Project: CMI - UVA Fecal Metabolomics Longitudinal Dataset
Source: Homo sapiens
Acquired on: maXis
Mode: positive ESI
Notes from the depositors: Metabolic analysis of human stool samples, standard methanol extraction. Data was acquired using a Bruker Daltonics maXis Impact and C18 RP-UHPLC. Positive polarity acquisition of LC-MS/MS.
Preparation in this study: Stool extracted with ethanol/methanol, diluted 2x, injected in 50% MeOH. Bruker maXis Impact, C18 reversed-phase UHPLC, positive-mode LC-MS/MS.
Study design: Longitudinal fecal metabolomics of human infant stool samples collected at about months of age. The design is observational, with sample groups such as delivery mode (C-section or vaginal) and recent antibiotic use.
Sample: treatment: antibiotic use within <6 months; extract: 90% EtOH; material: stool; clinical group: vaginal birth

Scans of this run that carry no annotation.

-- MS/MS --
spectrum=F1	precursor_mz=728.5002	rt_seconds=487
mz | rel. int.
99.0792 | 4
115.0743 | 5
117.0897 | 6
157.1216 | 4
175.1376 | 4
215.1449 | 5
389.2510 | 5
414.2902 | 7
621.4255 | 5
728.4977 | 100

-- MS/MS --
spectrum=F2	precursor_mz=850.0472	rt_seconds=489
mz | rel. int.
228.9096 | 8
234.9604 | 4
236.9620 | 5
245.9389 | 13
250.2512 | 4
319.9349 | 4
675.9832 | 12
808.0012 | 100
809.0048 | 16
850.0528 | 10

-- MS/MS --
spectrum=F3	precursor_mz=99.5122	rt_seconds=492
mz | rel. int.
78.9983 | 15
79.9944 | 9
83.9961 | 7
88.0043 | 82
89.0022 | 9
97.0085 | 100
98.0020 | 7

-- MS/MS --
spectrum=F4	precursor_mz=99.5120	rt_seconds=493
mz | rel. int.
77.9384 | 5
79.0005 | 6
79.9089 | 3
79.9949 | 3
88.0051 | 44
89.0021 | 8
97.0085 | 100
97.9478 | 4
98.0072 | 39

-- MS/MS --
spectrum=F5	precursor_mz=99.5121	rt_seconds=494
mz | rel. int.
78.0022 | 6
78.9997 | 6
79.9969 | 7
84.0013 | 11
88.0036 | 87
88.9995 | 6
92.9964 | 6
97.0093 | 100
97.0993 | 6
98.0092 | 19

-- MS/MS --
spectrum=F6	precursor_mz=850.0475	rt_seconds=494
mz | rel. int.
227.9224 | 9
245.9364 | 11
246.9192 | 7
317.9431 | 5
543.9577 | 4
563.9641 | 8
675.9779 | 18
808.0022 | 100
809.0043 | 24
850.0438 | 8

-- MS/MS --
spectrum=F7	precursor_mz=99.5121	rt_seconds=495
mz | rel. int.
78.9987 | 48
88.0027 | 34
89.0021 | 28
89.9987 | 12
94.0016 | 18
96.9607 | 3
97.0099 | 100
98.0081 | 25

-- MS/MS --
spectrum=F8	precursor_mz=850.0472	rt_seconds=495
mz | rel. int.
225.9342 | 5
228.9095 | 8
245.9383 | 9
299.9290 | 6
359.9511 | 5
675.9695 | 10
695.9916 | 6
808.0033 | 100
809.0112 | 17
850.0399 | 17

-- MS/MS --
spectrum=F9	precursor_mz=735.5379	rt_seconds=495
mz | rel. int.
108.0858 | 92
117.0907 | 31
137.1057 | 39
157.1209 | 27
166.1270 | 28
175.1360 | 54
554.5137 | 49
555.5031 | 26
572.5270 | 100
573.5319 | 37

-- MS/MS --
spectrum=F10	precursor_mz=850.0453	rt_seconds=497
mz | rel. int.
227.9272 | 10
228.9147 | 6
246.9169 | 8
299.9263 | 7
359.9441 | 6
431.9494 | 7
655.9859 | 7
675.9718 | 14
808.0015 | 100
809.0016 | 17

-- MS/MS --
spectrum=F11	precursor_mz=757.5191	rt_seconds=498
mz | rel. int.
81.0292 | 2
87.0448 | 2
101.0957 | 2
117.0890 | 4
157.0985 | 2
184.0748 | 5
215.1457 | 5
235.1707 | 2
563.3768 | 3
757.5187 | 100

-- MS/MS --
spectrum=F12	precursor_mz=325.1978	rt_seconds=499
mz | rel. int.
116.9671 | 15
210.8884 | 19
215.8835 | 19
244.8837 | 20
261.9011 | 41
263.8911 | 25
281.8960 | 20
293.1898 | 27
293.6924 | 14
325.1956 | 100

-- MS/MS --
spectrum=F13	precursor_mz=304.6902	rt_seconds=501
mz | rel. int.
85.1006 | 17
91.0562 | 36
116.9709 | 55
117.9978 | 16
139.9882 | 100
152.1556 | 16
173.0977 | 35
187.1063 | 22
212.2292 | 17
280.1808 | 16

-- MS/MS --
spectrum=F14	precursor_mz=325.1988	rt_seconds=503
mz | rel. int.
116.9743 | 30
135.0470 | 14
139.9920 | 22
161.1344 | 15
173.1049 | 14
215.8942 | 15
243.8839 | 34
261.8950 | 40
279.9038 | 46
325.2018 | 100

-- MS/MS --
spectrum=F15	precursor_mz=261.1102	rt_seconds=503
mz | rel. int.
111.0819 | 14
113.0242 | 14
116.9730 | 19
154.0092 | 19
217.8872 | 21
219.8754 | 15
231.9176 | 15
236.9091 | 16
238.8842 | 14
261.1118 | 100

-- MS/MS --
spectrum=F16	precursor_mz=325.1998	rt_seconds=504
mz | rel. int.
139.9878 | 31
141.9828 | 24
202.8699 | 38
220.8706 | 22
228.8901 | 24
243.8835 | 48
261.8933 | 74
263.8969 | 50
279.9020 | 35
325.1998 | 100

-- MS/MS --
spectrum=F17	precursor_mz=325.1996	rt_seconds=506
mz | rel. int.
115.9666 | 15
116.9658 | 12
164.9832 | 12
192.8726 | 16
210.8834 | 24
245.8797 | 33
261.8925 | 33
279.9031 | 20
279.9311 | 12
325.1962 | 100

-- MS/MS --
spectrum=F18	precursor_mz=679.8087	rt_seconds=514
mz | rel. int.
117.0931 | 38
157.1007 | 26
175.1302 | 30
337.1052 | 63
365.1366 | 100
366.1393 | 22
380.2470 | 47
389.2532 | 24
438.2881 | 20
467.3088 | 43

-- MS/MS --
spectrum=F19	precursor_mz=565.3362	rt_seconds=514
mz | rel. int.
169.0930 | 7
247.2431 | 7
281.2913 | 15
282.2827 | 29
299.3047 | 15
309.3206 | 12
310.3109 | 43
311.2938 | 9
327.3412 | 7
565.3345 | 100

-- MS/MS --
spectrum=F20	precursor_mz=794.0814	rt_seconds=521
mz | rel. int.
87.0433 | 48
99.0798 | 37
108.0861 | 56
115.0765 | 47
117.0899 | 100
137.1065 | 77
157.1233 | 25
166.1283 | 21
175.1329 | 67
195.1500 | 19

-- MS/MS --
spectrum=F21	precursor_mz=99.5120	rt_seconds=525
mz | rel. int.
78.9980 | 13
88.0044 | 49
89.0026 | 4
91.9670 | 2
93.0043 | 7
97.0093 | 100
98.0071 | 12

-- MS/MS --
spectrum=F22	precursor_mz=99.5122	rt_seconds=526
mz | rel. int.
76.9335 | 5
78.9997 | 9
79.9962 | 19
83.9969 | 4
84.9951 | 7
88.0041 | 81
88.9994 | 23
93.0013 | 14
97.0096 | 100
98.0060 | 47

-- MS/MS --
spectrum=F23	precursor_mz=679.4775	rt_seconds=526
mz | rel. int.
157.0985 | 29
273.1898 | 33
337.1062 | 51
365.1353 | 100
409.2708 | 35
447.3001 | 37
496.3206 | 50
505.3402 | 30
563.3763 | 33
621.4195 | 41

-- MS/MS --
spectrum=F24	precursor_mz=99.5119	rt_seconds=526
mz | rel. int.
75.9250 | 4
78.9973 | 11
79.9983 | 5
84.9934 | 7
88.0038 | 100
89.0014 | 22
92.0864 | 6
97.0094 | 83
97.0406 | 7
98.0072 | 24

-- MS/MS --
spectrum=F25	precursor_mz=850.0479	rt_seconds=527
mz | rel. int.
173.9969 | 3
245.9383 | 5
319.9321 | 4
411.9407 | 4
543.9608 | 7
563.9682 | 5
675.9833 | 14
808.0009 | 100
809.0118 | 15
850.0464 | 4

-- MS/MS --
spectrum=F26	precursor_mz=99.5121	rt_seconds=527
mz | rel. int.
78.9996 | 13
82.0650 | 4
88.0034 | 60
89.0024 | 22
97.0094 | 100
98.0066 | 23

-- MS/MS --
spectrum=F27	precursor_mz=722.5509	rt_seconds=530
mz | rel. int.
87.0452 | 18
117.0890 | 11
175.1299 | 18
213.1637 | 9
233.1856 | 9
266.2826 | 10
538.5227 | 14
539.5220 | 17
557.5306 | 20
722.5536 | 100

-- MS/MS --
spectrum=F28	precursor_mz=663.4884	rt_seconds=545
mz | rel. int.
327.0779 | 44
383.1429 | 33
421.2635 | 12
439.2014 | 25
495.2642 | 31
551.3259 | 19
576.4568 | 16
607.3984 | 27
608.4000 | 17
663.4943 | 100

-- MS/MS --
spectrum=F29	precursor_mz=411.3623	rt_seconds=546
mz | rel. int.
81.0696 | 15
83.0833 | 6
95.0879 | 6
123.1128 | 8
145.0993 | 9
159.0164 | 5
177.1659 | 6
192.0932 | 6
409.3813 | 13
411.3651 | 100

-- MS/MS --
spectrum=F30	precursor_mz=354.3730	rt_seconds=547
mz | rel. int.
83.0842 | 9
113.0590 | 8
116.1040 | 8
123.0813 | 12
134.9714 | 8
179.9958 | 7
190.9454 | 8
199.9854 | 7
202.0250 | 8
354.3712 | 100

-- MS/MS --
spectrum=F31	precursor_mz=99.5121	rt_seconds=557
mz | rel. int.
79.9984 | 17
88.0064 | 74
88.9992 | 20
97.0091 | 100
98.0070 | 13

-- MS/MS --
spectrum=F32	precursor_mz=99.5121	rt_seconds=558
mz | rel. int.
82.0624 | 3
84.9441 | 6
84.9978 | 8
88.0027 | 56
93.9972 | 7
97.0100 | 100
98.0069 | 39

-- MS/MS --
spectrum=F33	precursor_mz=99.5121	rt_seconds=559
mz | rel. int.
79.0013 | 17
79.9949 | 8
84.9471 | 7
88.0029 | 68
89.0025 | 21
92.9975 | 2
93.9972 | 7
97.0098 | 100
98.0064 | 42

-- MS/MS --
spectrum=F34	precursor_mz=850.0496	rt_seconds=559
mz | rel. int.
212.9154 | 6
227.9272 | 6
245.9345 | 6
246.9183 | 6
563.9686 | 5
675.9819 | 11
693.9881 | 5
807.9989 | 100
809.0055 | 17
850.0446 | 6

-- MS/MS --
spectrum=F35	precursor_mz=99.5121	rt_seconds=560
mz | rel. int.
76.9324 | 5
78.9995 | 10
88.0038 | 56
88.9993 | 5
97.0085 | 100
98.0063 | 27

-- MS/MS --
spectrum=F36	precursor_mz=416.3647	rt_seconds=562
mz | rel. int.
123.0783 | 13
135.0838 | 6
150.0666 | 13
151.0747 | 81
152.0788 | 18
187.1146 | 5
191.1054 | 14
192.1133 | 6
205.1253 | 6
416.3660 | 100

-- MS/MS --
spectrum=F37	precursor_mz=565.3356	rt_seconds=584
mz | rel. int.
109.1023 | 9
282.2803 | 12
284.3013 | 9
309.3291 | 11
310.3072 | 16
311.3205 | 8
326.2678 | 10
546.5269 | 9
550.5466 | 10
565.3378 | 100

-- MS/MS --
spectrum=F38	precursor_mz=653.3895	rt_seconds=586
mz | rel. int.
108.0864 | 4
117.0911 | 6
134.0919 | 4
137.1102 | 4
264.2693 | 4
337.1033 | 21
338.1087 | 6
622.4202 | 4
632.6344 | 5
653.3898 | 100

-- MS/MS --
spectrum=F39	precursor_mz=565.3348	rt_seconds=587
mz | rel. int.
95.0856 | 12
99.0463 | 6
111.1213 | 7
153.1272 | 9
282.2796 | 12
283.2763 | 8
299.3096 | 7
309.3271 | 7
310.3126 | 6
565.3383 | 100

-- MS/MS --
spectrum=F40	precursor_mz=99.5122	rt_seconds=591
mz | rel. int.
78.9975 | 24
88.0039 | 30
88.9985 | 3
97.0098 | 100

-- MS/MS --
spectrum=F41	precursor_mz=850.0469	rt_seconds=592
mz | rel. int.
228.9088 | 5
236.9611 | 6
317.9376 | 6
319.9320 | 4
675.9725 | 15
693.9931 | 5
808.0019 | 100
809.0012 | 10
810.0305 | 5
850.0464 | 6

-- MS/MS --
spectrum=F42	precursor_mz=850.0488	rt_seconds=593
mz | rel. int.
175.9878 | 6
227.9278 | 5
245.9359 | 9
299.9242 | 5
543.9606 | 5
675.9838 | 12
808.0043 | 100
809.0026 | 18
810.0152 | 4
850.0546 | 6

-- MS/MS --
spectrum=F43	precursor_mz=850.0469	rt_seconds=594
mz | rel. int.
175.9870 | 4
227.9267 | 12
299.9310 | 5
319.9376 | 4
451.9596 | 4
655.9814 | 5
675.9921 | 7
808.0003 | 100
809.0016 | 12
850.0414 | 6

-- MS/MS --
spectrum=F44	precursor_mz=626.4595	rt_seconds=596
mz | rel. int.
87.0443 | 29
99.0797 | 27
101.0971 | 16
108.0871 | 53
115.0764 | 25
117.0903 | 100
157.1231 | 15
175.1340 | 57
623.0314 | 37
624.0293 | 13

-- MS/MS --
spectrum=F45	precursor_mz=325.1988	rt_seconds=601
mz | rel. int.
95.0781 | 9
109.1004 | 9
168.0316 | 9
210.8883 | 10
233.9048 | 12
238.8751 | 13
261.8940 | 34
280.9056 | 11
323.1559 | 17
325.2006 | 100

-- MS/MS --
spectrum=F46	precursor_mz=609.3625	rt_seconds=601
mz | rel. int.
80.9470 | 8
95.0853 | 8
140.0422 | 7
165.0563 | 10
251.2374 | 6
264.2703 | 7
278.2850 | 6
607.3813 | 5
607.4760 | 8
609.3619 | 100
